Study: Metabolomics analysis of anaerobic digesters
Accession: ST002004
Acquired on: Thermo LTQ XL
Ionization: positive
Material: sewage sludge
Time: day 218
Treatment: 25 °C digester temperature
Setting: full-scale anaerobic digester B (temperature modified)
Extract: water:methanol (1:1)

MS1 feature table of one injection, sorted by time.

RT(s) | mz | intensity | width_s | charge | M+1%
244 | 59.060 | 1.6e5 | 17 | - | -
244 | 377.145 | 3.5e4 | 42 | 1 | 18
244 | 182.948 | 7.9e3 | 19 | - | -
245 | 69.044 | 1.8e5 | 3 | - | -
245 | 377.326 | 7.3e3 | 18 | - | -
247 | 59.060 | 1.4e5 | 6 | - | -
248 | 60.044 | 2.9e5 | 12 | - | -
249 | 137.058 | 1.2e4 | 4 | - | -
249 | 328.320 | 7.4e3 | 25 | - | -
250 | 287.116 | 3.5e4 | 8 | - | -
250 | 404.142 | 1.7e4 | 30 | - | -
250 | 118.086 | 1.0e4 | 13 | - | -
250 | 99.055 | 9.2e3 | 16 | - | -
251 | 79.989 | 4.1e5 | 7 | - | -
251 | 64.015 | 2.8e5 | 17 | - | -
252 | 137.048 | 2.8e4 | 17 | - | -
253 | 112.050 | 9.0e3 | 22 | - | -
254 | 137.058 | 9.6e3 | 12 | - | -
256 | 136.059 | 1.4e4 | 8 | - | -
258 | 88.075 | 3.1e5 | 11 | - | -
258 | 269.080 | 1.3e4 | 17 | - | -
258 | 141.032 | 8.6e3 | 66 | - | -
262 | 60.044 | 3.3e5 | 8 | - | -
262 | 198.923 | 1.2e4 | 4 | - | -
262 | 268.099 | 1.2e4 | 8 | - | -
262 | 112.895 | 7.8e3 | 11 | - | -
263 | 64.015 | 3.2e5 | 11 | - | -
264 | 124.087 | 8.1e3 | 6 | - | -
265 | 259.107 | 1.3e4 | 39 | - | -
265 | 113.045 | 8.7e3 | 18 | - | -
265 | 207.043 | 8.0e3 | 15 | - | -
266 | 269.083 | 1.4e4 | 8 | - | -
268 | 88.075 | 3.0e5 | 9 | 1 | 3
268 | 60.044 | 2.8e5 | 6 | - | -
268 | 113.070 | 7.4e3 | 46 | - | -
269 | 226.180 | 1.2e4 | 10 | - | -
270 | 59.060 | 1.5e5 | 6 | - | -
270 | 159.043 | 7.2e4 | 112 | - | -
270 | 244.190 | 4.6e4 | 12 | - | -
270 | 111.066 | 3.3e4 | 26 | - | -
270 | 269.080 | 1.8e4 | 29 | - | -
270 | 179.972 | 1.1e4 | 19 | - | -
270 | 119.030 | 8.8e3 | 8 | - | -
272 | 230.175 | 1.0e4 | 10 | - | -
272 | 308.047 | 8.4e3 | 79 | - | -
273 | 137.043 | 1.9e4 | 4 | - | -
274 | 139.050 | 2.3e4 | 20 | - | -
274 | 263.009 | 1.6e4 | 28 | - | -
275 | 60.044 | 3.2e5 | 8 | 1 | 1
275 | 64.015 | 3.1e5 | 7 | - | -
275 | 59.060 | 1.5e5 | 4 | - | -
275 | 242.080 | 3.1e4 | 126 | - | -
276 | 105.042 | 1.1e4 | 29 | - | -
276 | 300.053 | 8.3e3 | 49 | - | -
279 | 126.066 | 3.3e4 | 25 | - | -
279 | 187.144 | 7.7e3 | 25 | - | -
279 | 162.946 | 1.0e4 | 44 | - | -
279 | 112.050 | 8.9e3 | 12 | - | -
279 | 286.108 | 7.6e3 | 5 | - | -
281 | 83.060 | 3.0e4 | 31 | - | -
284 | 270.091 | 5.2e4 | 78 | - | -
285 | 69.044 | 1.7e5 | 9 | - | -
285 | 99.055 | 1.0e4 | 36 | - | -
287 | 60.044 | 3.4e5 | 6 | - | -
287 | 88.075 | 3.2e5 | 16 | - | -
287 | 59.060 | 1.7e5 | 6 | - | -
287 | 112.050 | 8.1e3 | 13 | - | -
288 | 269.093 | 9.0e3 | 39 | - | -
288 | 165.113 | 8.0e3 | 22 | - | -
290 | 64.015 | 2.8e5 | 14 | - | -
291 | 60.044 | 3.0e5 | 3 | - | -
291 | 113.045 | 8.9e3 | 21 | - | -
291 | 114.091 | 8.6e3 | 6 | - | -
291 | 81.044 | 8.4e3 | 7 | - | -
294 | 60.044 | 3.2e5 | 7 | - | -
294 | 136.061 | 2.4e5 | 10 | - | -
294 | 88.075 | 3.2e5 | 17 | - | -
298 | 112.050 | 9.9e3 | 7 | - | -
299 | 69.044 | 1.9e5 | 5 | - | -
300 | 164.110 | 1.7e5 | 48 | 1 | 5
301 | 59.060 | 2.1e5 | 4 | - | -
301 | 126.066 | 4.3e4 | 36 | - | -
301 | 83.060 | 3.0e4 | 16 | - | -
301 | 713.067 | 8.9e3 | 36 | - | -
301 | 715.063 | 8.3e3 | 6 | - | -
302 | 69.044 | 2.0e5 | 5 | - | -
302 | 81.044 | 8.4e3 | 24 | - | -
303 | 537.168 | 1.1e4 | 37 | - | -
304 | 242.113 | 3.5e4 | 52 | - | -
306 | 307.043 | 9.5e4 | 64 | - | -
306 | 168.933 | 8.1e3 | 9 | - | -
307 | 112.895 | 8.8e3 | 13 | - | -
308 | 554.194 | 1.2e4 | 16 | - | -
308 | 372.036 | 1.4e4 | 43 | - | -
308 | 165.113 | 8.7e3 | 8 | - | -
309 | 88.075 | 3.3e5 | 10 | - | -
309 | 370.295 | 3.9e4 | 106 | - | -
309 | 284.098 | 2.0e4 | 28 | - | -
309 | 291.069 | 1.2e4 | 49 | - | -
309 | 270.085 | 9.6e3 | 10 | - | -
309 | 213.054 | 9.5e3 | 11 | - | -
309 | 309.042 | 8.7e3 | 25 | - | -
309 | 99.055 | 8.1e3 | 21 | - | -
310 | 59.060 | 2.8e5 | 4 | - | -
310 | 267.172 | 9.1e3 | 33 | - | -
310 | 228.195 | 7.9e3 | 69 | - | -
311 | 151.096 | 1.5e4 | 41 | - | -
311 | 113.045 | 9.5e3 | 9 | - | -
312 | 288.117 | 1.1e4 | 24 | - | -
312 | 356.157 | 8.5e3 | 11 | - | -
313 | 59.060 | 2.7e5 | 7 | - | -
313 | 164.110 | 2.2e5 | 11 | 1 | 7
313 | 96.921 | 9.9e3 | 39 | - | -
314 | 177.032 | 4.2e4 | 22 | - | -
315 | 570.457 | 7.5e3 | 23 | - | -
316 | 60.044 | 3.8e5 | 33 | - | -
316 | 168.932 | 9.4e3 | 11 | - | -
316 | 112.895 | 7.5e3 | 21 | - | -
319 | 177.032 | 5.5e4 | 42 | - | -
319 | 161.091 | 1.8e4 | 34 | - | -
320 | 101.071 | 5.0e4 | 38 | - | -
320 | 266.088 | 1.0e4 | 54 | - | -
320 | 181.028 | 9.1e3 | 7 | - | -
321 | 114.091 | 1.3e4 | 19 | - | -
321 | 168.051 | 8.5e3 | 15 | - | -
321 | 88.075 | 3.2e5 | 8 | - | -
321 | 59.060 | 2.9e5 | 6 | - | -
321 | 378.321 | 1.1e4 | 25 | - | -
322 | 152.959 | 1.2e4 | 4 | - | -
322 | 397.294 | 9.7e3 | 17 | - | -
323 | 175.107 | 1.9e4 | 22 | - | -
323 | 328.321 | 1.2e4 | 27 | - | -
324 | 129.065 | 2.1e4 | 6 | - | -
325 | 414.321 | 4.1e4 | 123 | - | -
325 | 286.108 | 2.0e4 | 11 | - | -
325 | 165.113 | 1.4e4 | 11 | - | -
325 | 251.069 | 1.3e4 | 41 | - | -
325 | 276.280 | 1.0e4 | 15 | - | -
325 | 291.272 | 8.9e3 | 30 | - | -
325 | 73.039 | 7.7e3 | 10 | - | -
326 | 59.060 | 3.5e5 | 6 | - | -
326 | 81.044 | 1.1e4 | 17 | - | -
326 | 325.072 | 9.6e3 | 5 | - | -
327 | 372.347 | 1.8e4 | 20 | - | -
327 | 546.398 | 1.3e4 | 15 | - | -
327 | 350.326 | 9.1e3 | 25 | - | -
327 | 269.099 | 8.4e3 | 20 | - | -
328 | 88.075 | 3.2e5 | 7 | - | -
328 | 300.965 | 9.0e3 | 48 | - | -
328 | 162.946 | 8.2e3 | 34 | - | -
329 | 69.044 | 2.2e5 | 10 | - | -
329 | 388.254 | 2.9e4 | 26 | 1 | 17
329 | 330.336 | 1.1e4 | 65 | - | -
329 | 326.066 | 9.0e3 | 17 | - | -
329 | 113.045 | 9.0e3 | 39 | - | -
330 | 268.098 | 1.3e4 | 6 | - | -
330 | 288.117 | 8.8e3 | 16 | - | -
333 | 88.075 | 3.2e5 | 6 | 1 | 3
333 | 83.060 | 2.9e4 | 35 | - | -
333 | 268.096 | 1.5e4 | 6 | - | -
333 | 164.110 | 3.7e5 | 18 | - | -
333 | 60.044 | 3.4e5 | 5 | - | -
333 | 114.091 | 1.7e4 | 20 | - | -
333 | 251.077 | 1.3e4 | 44 | - | -
333 | 325.072 | 9.1e3 | 13 | - | -
334 | 502.372 | 2.4e4 | 30 | - | -
335 | 368.028 | 7.9e3 | 46 | - | -
338 | 288.116 | 1.3e4 | 17 | - | -
338 | 114.091 | 1.3e4 | 11 | - | -
338 | 364.091 | 9.7e3 | 52 | - | -
339 | 59.060 | 4.2e5 | 11 | - | -
339 | 182.948 | 1.7e4 | 50 | - | -
340 | 60.044 | 3.9e5 | 15 | - | -
340 | 69.044 | 2.3e5 | 6 | - | -
340 | 105.042 | 1.6e4 | 31 | - | -
340 | 307.036 | 1.2e4 | 26 | - | -
340 | 198.922 | 1.0e4 | 46 | - | -
341 | 96.921 | 1.6e4 | 25 | - | -
341 | 123.092 | 1.5e4 | 6 | - | -
341 | 286.105 | 1.5e4 | 27 | - | -
341 | 391.284 | 1.2e4 | 6 | - | -
341 | 80.947 | 9.0e3 | 23 | - | -
342 | 286.107 | 1.6e4 | 23 | - | -
342 | 274.266 | 1.0e4 | 22 | - | -
343 | 137.045 | 3.4e5 | 8 | - | -
344 | 166.072 | 1.8e4 | 34 | - | -
344 | 88.075 | 3.0e5 | 10 | - | -
344 | 69.044 | 2.3e5 | 14 | - | -
344 | 269.080 | 5.8e4 | 55 | 1 | 10
344 | 168.933 | 9.3e3 | 15 | - | -
345 | 144.982 | 1.0e5 | 56 | - | -
345 | 165.109 | 1.4e4 | 23 | - | -
347 | 200.902 | 1.6e4 | 49 | - | -
347 | 131.081 | 8.0e3 | 49 | - | -
348 | 59.060 | 4.3e5 | 4 | - | -
348 | 146.980 | 4.0e4 | 51 | - | -
348 | 302.305 | 2.8e4 | 59 | - | -
348 | 328.321 | 1.3e4 | 15 | - | -
348 | 526.430 | 1.1e4 | 10 | - | -
348 | 269.100 | 8.0e3 | 29 | - | -
348 | 344.228 | 7.9e3 | 18 | - | -
349 | 515.243 | 3.8e4 | 10 | 1 | 40
349 | 140.001 | 1.8e4 | 40 | - | -
349 | 276.280 | 1.6e4 | 15 | - | -
349 | 325.072 | 1.5e4 | 28 | - | -
349 | 268.097 | 1.2e4 | 16 | - | -
349 | 141.065 | 1.2e4 | 48 | - | -
349 | 503.375 | 8.6e3 | 16 | - | -
350 | 468.388 | 8.4e3 | 13 | - | -
350 | 168.051 | 8.0e3 | 22 | - | -
351 | 288.117 | 1.3e4 | 23 | - | -
351 | 397.294 | 8.4e3 | 10 | - | -
352 | 181.028 | 2.3e4 | 17 | - | -
352 | 200.022 | 1.0e4 | 16 | - | -
353 | 60.044 | 3.1e5 | 5 | - | -
354 | 152.056 | 2.6e5 | 7 | - | -
354 | 274.267 | 1.8e4 | 13 | - | -
354 | 99.055 | 1.3e4 | 14 | - | -
354 | 205.118 | 1.3e4 | 14 | - | -
354 | 378.321 | 1.0e4 | 9 | - | -
354 | 83.060 | 3.1e4 | 18 | - | -
354 | 371.298 | 1.1e4 | 14 | - | -
354 | 284.222 | 8.1e3 | 61 | - | -
355 | 136.061 | 3.3e4 | 15 | - | -
355 | 145.097 | 9.1e3 | 40 | - | -
355 | 300.289 | 8.4e3 | 59 | - | -
355 | 386.238 | 7.7e3 | 18 | - | -
356 | 60.044 | 3.0e5 | 5 | - | -
356 | 88.075 | 2.5e5 | 5 | - | -
356 | 69.044 | 2.0e5 | 23 | - | -
356 | 288.110 | 7.8e4 | 58 | 1 | 8
356 | 81.987 | 5.4e4 | 11 | - | -
356 | 286.107 | 2.2e4 | 18 | - | -
356 | 114.091 | 1.8e4 | 15 | - | -
356 | 164.106 | 9.7e3 | 6 | - | -
356 | 141.065 | 9.5e3 | 23 | - | -
356 | 553.211 | 9.3e3 | 8 | - | -
356 | 373.350 | 8.0e3 | 21 | - | -
357 | 268.097 | 1.5e4 | 25 | - | -
357 | 143.081 | 1.2e4 | 98 | - | -
357 | 242.284 | 7.4e3 | 6 | - | -
358 | 152.056 | 3.8e5 | 5 | - | -
358 | 59.059 | 1.0e4 | 8 | - | -
358 | 81.520 | 1.0e4 | 21 | - | -
358 | 198.922 | 9.7e3 | 19 | - | -
359 | 274.267 | 4.1e4 | 11 | 1 | 25
359 | 326.068 | 1.6e4 | 14 | - | -
359 | 114.091 | 1.1e4 | 7 | - | -
359 | 150.006 | 8.4e3 | 28 | - | -
359 | 126.066 | 7.5e3 | 34 | - | -
360 | 287.116 | 1.1e5 | 15 | - | -
360 | 274.279 | 3.9e4 | 14 | - | -
360 | 104.992 | 3.1e4 | 6 | - | -
360 | 120.966 | 2.0e4 | 6 | - | -
360 | 553.208 | 1.5e4 | 24 | - | -
360 | 152.959 | 1.3e4 | 16 | - | -
360 | 415.324 | 1.1e4 | 16 | - | -
360 | 571.220 | 9.9e3 | 21 | - | -
360 | 127.086 | 7.6e3 | 27 | - | -
360 | 389.062 | 7.4e3 | 17 | - | -
361 | 274.281 | 3.9e4 | 9 | - | -
361 | 286.121 | 2.1e4 | 15 | - | -
361 | 228.092 | 1.3e4 | 20 | - | -
361 | 164.107 | 1.1e4 | 5 | - | -
361 | 64.016 | 1.0e4 | 8 | - | -
361 | 228.102 | 9.5e3 | 11 | - | -
362 | 324.069 | 1.9e5 | 50 | - | -
362 | 74.096 | 5.4e4 | 172 | - | -
362 | 111.066 | 3.7e4 | 30 | - | -
362 | 177.032 | 2.8e4 | 10 | - | -
362 | 372.347 | 2.5e4 | 46 | - | -
362 | 272.258 | 1.8e4 | 19 | - | -
362 | 166.974 | 1.3e4 | 15 | - | -
363 | 123.091 | 3.1e4 | 34 | - | -
363 | 513.203 | 3.1e4 | 21 | - | -
363 | 411.321 | 8.7e3 | 6 | - | -
363 | 113.047 | 7.5e3 | 23 | - | -
364 | 391.224 | 8.5e3 | 16 | - | -
364 | 223.093 | 8.3e3 | 19 | - | -
364 | 437.163 | 7.6e3 | 10 | - | -
364 | 165.109 | 2.1e4 | 22 | - | -
364 | 326.065 | 1.0e4 | 13 | - | -
365 | 340.144 | 2.0e4 | 22 | - | -
365 | 373.350 | 8.4e3 | 13 | - | -
366 | 266.053 | 9.1e4 | 28 | - | -
366 | 274.259 | 1.2e4 | 5 | - | -
366 | 286.108 | 1.0e4 | 15 | - | -
366 | 275.272 | 1.0e4 | 10 | - | -
367 | 325.073 | 1.7e4 | 4 | - | -
367 | 112.046 | 1.0e4 | 18 | - | -
367 | 114.892 | 9.6e3 | 31 | - | -
367 | 112.054 | 8.6e3 | 15 | - | -
369 | 105.042 | 1.2e4 | 11 | - | -
369 | 457.194 | 9.7e3 | 23 | - | -
370 | 370.331 | 1.8e4 | 47 | - | -
371 | 432.279 | 2.4e4 | 19 | - | -
371 | 228.103 | 8.3e3 | 25 | - | -
371 | 153.053 | 7.9e3 | 19 | - | -
372 | 339.141 | 1.9e5 | 19 | - | -
372 | 250.079 | 1.9e4 | 25 | - | -
372 | 164.114 | 9.5e3 | 10 | - | -
373 | 140.002 | 1.4e4 | 6 | - | -
373 | 267.057 | 1.0e4 | 29 | - | -
373 | 170.128 | 8.6e3 | 12 | - | -
373 | 325.069 | 8.4e3 | 7 | - | -
373 | 230.102 | 8.0e3 | 14 | - | -
373 | 398.001 | 7.3e3 | 18 | - | -
374 | 379.147 | 3.6e4 | 23 | - | -
374 | 112.895 | 3.1e4 | 25 | - | -
374 | 113.071 | 2.5e4 | 28 | - | -
374 | 104.992 | 2.1e4 | 6 | - | -
374 | 96.921 | 1.9e4 | 28 | - | -
374 | 495.193 | 1.8e4 | 29 | - | -
374 | 274.263 | 1.2e4 | 11 | - | -
374 | 378.321 | 8.6e3 | 25 | - | -
374 | 111.066 | 2.6e4 | 17 | - | -
376 | 120.966 | 1.2e4 | 26 | - | -
376 | 546.399 | 1.1e4 | 20 | - | -
378 | 318.300 | 9.3e4 | 24 | 1 | 19
379 | 286.150 | 8.6e4 | 19 | - | -
379 | 246.242 | 1.2e4 | 33 | - | -
381 | 326.067 | 1.1e4 | 30 | - | -
381 | 83.060 | 1.1e4 | 17 | - | -
381 | 199.180 | 1.0e4 | 82 | - | -
382 | 114.091 | 9.1e3 | 5 | - | -
382 | 267.172 | 8.7e3 | 17 | - | -
383 | 104.992 | 2.2e4 | 16 | - | -
383 | 120.966 | 1.8e4 | 25 | - | -
384 | 60.044 | 2.9e5 | 15 | - | -
384 | 124.086 | 2.2e4 | 45 | - | -
384 | 287.154 | 1.0e4 | 16 | - | -
384 | 254.175 | 4.0e4 | 18 | - | -
385 | 151.096 | 8.0e3 | 13 | - | -
386 | 274.267 | 9.1e3 | 12 | - | -
387 | 74.096 | 4.8e4 | 34 | - | -
387 | 165.109 | 3.8e4 | 25 | - | -
387 | 244.263 | 1.3e4 | 10 | - | -
387 | 81.044 | 1.1e4 | 28 | - | -
388 | 190.012 | 6.2e4 | 25 | - | -
388 | 471.182 | 4.7e4 | 23 | 1 | 24
388 | 355.135 | 1.2e4 | 17 | - | -
388 | 174.038 | 1.0e4 | 17 | - | -
388 | 362.326 | 7.6e3 | 11 | - | -
389 | 290.085 | 1.8e4 | 16 | - | -
390 | 60.044 | 2.9e5 | 8 | - | -
390 | 491.298 | 2.6e5 | 12 | 1 | 21
390 | 114.091 | 1.3e4 | 11 | - | -
390 | 326.157 | 1.0e4 | 5 | - | -
390 | 308.058 | 8.7e3 | 15 | - | -
390 | 395.142 | 8.0e3 | 12 | - | -
391 | 306.059 | 9.1e4 | 16 | - | -
391 | 511.395 | 8.5e4 | 16 | 1 | 33
391 | 113.054 | 8.0e3 | 10 | - | -
392 | 326.378 | 1.9e4 | 7 | - | -
392 | 269.107 | 1.9e4 | 40 | - | -
392 | 455.349 | 1.8e4 | 21 | - | -
392 | 286.310 | 1.4e4 | 13 | - | -
392 | 325.072 | 8.6e3 | 7 | - | -
392 | 511.189 | 8.1e3 | 15 | - | -
393 | 79.989 | 2.2e5 | 5 | - | -
393 | 497.235 | 1.1e4 | 14 | - | -
393 | 477.309 | 1.0e4 | 11 | - | -
394 | 326.157 | 1.2e4 | 21 | - | -
394 | 307.063 | 9.5e3 | 33 | - | -
394 | 266.074 | 8.2e3 | 23 | - | -
394 | 245.096 | 1.4e4 | 23 | - | -
394 | 342.212 | 1.2e4 | 25 | - | -
394 | 459.351 | 1.2e4 | 26 | - | -
395 | 302.269 | 1.4e4 | 12 | - | -
395 | 244.263 | 9.0e3 | 13 | - | -
395 | 388.254 | 7.8e3 | 15 | - | -
396 | 230.247 | 5.8e4 | 16 | - | -
396 | 118.086 | 4.8e4 | 55 | - | -
396 | 165.109 | 4.2e4 | 4 | - | -
396 | 111.066 | 3.1e4 | 19 | - | -
396 | 476.306 | 3.0e4 | 23 | - | -
396 | 176.139 | 2.7e4 | 12 | - | -
396 | 290.274 | 2.0e4 | 8 | - | -
396 | 302.145 | 1.6e4 | 12 | - | -
396 | 286.120 | 1.6e4 | 4 | - | -
396 | 435.250 | 1.1e4 | 71 | - | -
396 | 344.227 | 9.3e3 | 10 | - | -
396 | 438.380 | 8.9e3 | 14 | - | -
396 | 344.167 | 8.6e3 | 11 | - | -
397 | 406.202 | 1.5e5 | 27 | 1 | 27
397 | 487.177 | 1.7e4 | 7 | - | -
397 | 411.321 | 1.1e4 | 14 | - | -
398 | 244.092 | 1.9e5 | 19 | - | -
398 | 164.114 | 1.7e4 | 8 | - | -
399 | 165.109 | 3.4e4 | 4 | - | -
399 | 360.222 | 9.2e3 | 19 | - | -
399 | 170.128 | 8.8e3 | 10 | - | -
400 | 282.048 | 3.0e4 | 21 | - | -
400 | 270.315 | 9.7e3 | 10 | - | -
401 | 304.299 | 1.0e5 | 9 | 1 | 28
403 | 300.289 | 2.4e5 | 10 | 1 | 11
403 | 358.342 | 6.5e4 | 11 | 1 | 20
404 | 274.265 | 7.9e4 | 13 | 1 | 29
404 | 260.222 | 1.0e4 | 23 | - | -
404 | 274.287 | 5.3e4 | 18 | 1 | 16
